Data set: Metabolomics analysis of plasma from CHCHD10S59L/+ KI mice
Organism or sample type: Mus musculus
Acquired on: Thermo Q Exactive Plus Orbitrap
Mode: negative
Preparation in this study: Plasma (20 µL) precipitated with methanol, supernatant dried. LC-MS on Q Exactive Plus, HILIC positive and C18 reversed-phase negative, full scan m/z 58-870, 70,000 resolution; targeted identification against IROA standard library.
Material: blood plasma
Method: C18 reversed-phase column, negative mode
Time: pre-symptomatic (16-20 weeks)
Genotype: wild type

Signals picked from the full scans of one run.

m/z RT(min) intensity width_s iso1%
362.120 10.29 1.7e6 4 14
441.170 10.31 1.8e6 8 32
371.256 10.33 2.6e6 4 22
173.118 10.34 2.2e6 3 9
269.140 10.35 2.7e6 4 16
225.124 10.38 2.4e7 3 12
293.113 10.38 7.6e6 3 12
361.100 10.38 4.7e6 4 15
541.226 10.38 3.3e6 2 25
428.112 10.40 2.8e6 3 23
385.224 10.41 1.9e6 9 -
414.097 10.45 2.0e6 4 21
187.134 10.45 3.2e6 3 10
339.229 10.50 3.4e6 3 20
228.160 10.55 9.0e6 3 13
130.943 10.59 1.3e7 6 -
116.920 10.59 3.4e6 139 -
245.013 10.59 3.3e6 5 9
99.925 10.59 2.5e6 37 -
131.943 10.59 1.5e6 6 -
369.240 10.59 3.3e8 3 21
359.211 10.59 2.0e7 3 19
323.234 10.59 1.4e7 3 22
386.230 10.59 2.5e6 3 24
283.155 10.59 1.9e6 4 20
614.332 10.59 1.7e6 7 34
456.188 10.60 1.7e6 5 18
437.228 10.61 1.7e6 4 24
455.186 10.61 5.7e6 5 -
99.925 10.61 2.6e6 9 -
374.255 10.66 4.5e6 7 19
287.151 10.68 2.8e6 3 14
169.086 10.71 6.3e6 3 10
125.096 10.71 1.5e6 3 10
143.070 10.72 2.7e6 9 9
168.989 10.72 2.3e7 6 3
212.979 10.73 1.1e7 6 4
367.213 10.75 2.0e6 6 26
215.129 10.76 4.9e7 3 12
237.111 10.77 9.4e6 3 11
305.099 10.77 2.0e6 3 14
310.203 10.77 1.6e6 4 19
321.044 10.83 3.4e6 9 17
199.134 10.86 1.8e6 4 12
99.925 10.87 1.8e6 13 -
383.256 10.92 4.5e6 5 22
227.129 10.93 3.6e6 3 12
391.213 10.94 2.0e6 4 22
199.145 10.94 2.1e6 3 10
297.171 10.95 1.6e6 4 16
378.152 10.95 1.6e6 3 17
242.176 10.95 6.5e7 3 14
310.164 10.95 7.0e6 3 15
265.148 10.96 7.0e6 58 -
203.018 10.97 2.0e6 9 -
369.229 10.98 4.2e6 7 21
201.022 10.99 5.1e7 8 8
269.011 10.99 2.1e6 8 10
511.328 11.02 1.5e6 3 34
301.166 11.04 2.3e6 3 17
324.219 11.05 5.8e6 6 18
481.209 11.06 3.0e6 4 28
452.303 11.08 2.6e6 5 28
512.269 11.09 1.6e6 4 31
349.203 11.10 1.6e6 8 25
223.134 11.11 1.5e6 4 13
229.144 11.16 1.5e7 4 13
251.127 11.16 2.8e6 3 15
301.166 11.17 2.4e6 4 18
329.234 11.17 2.9e7 8 19
327.218 11.17 6.6e6 8 20
397.221 11.17 4.8e6 8 18
397.271 11.22 5.9e6 3 22
420.251 11.25 4.7e6 3 25
374.245 11.25 1.6e6 3 24
506.197 11.26 1.5e6 3 -
215.165 11.29 3.9e6 3 13
239.129 11.32 6.4e6 3 14
195.139 11.32 1.9e6 3 13
315.182 11.36 1.4e7 4 17
337.164 11.36 2.9e6 4 17
569.334 11.36 1.6e6 3 36
236.105 11.37 6.1e6 3 14
221.154 11.37 3.6e6 3 14
293.177 11.38 6.4e7 3 19
361.164 11.38 9.3e6 3 19
429.151 11.38 2.3e6 3 23
220.146 11.38 1.6e6 3 12
367.213 11.38 1.5e6 7 -
351.218 11.38 2.0e6 19 -
224.165 11.44 1.8e6 3 14
596.322 11.44 1.7e6 5 30
530.280 11.45 6.9e6 5 28
194.082 11.48 4.5e6 3 11
243.160 11.49 1.7e7 3 14
265.143 11.49 3.7e6 3 14
325.203 11.50 2.2e6 3 18
353.234 11.52 4.7e6 8 22
514.285 11.53 8.3e6 5 28
405.265 11.55 1.5e6 4 29
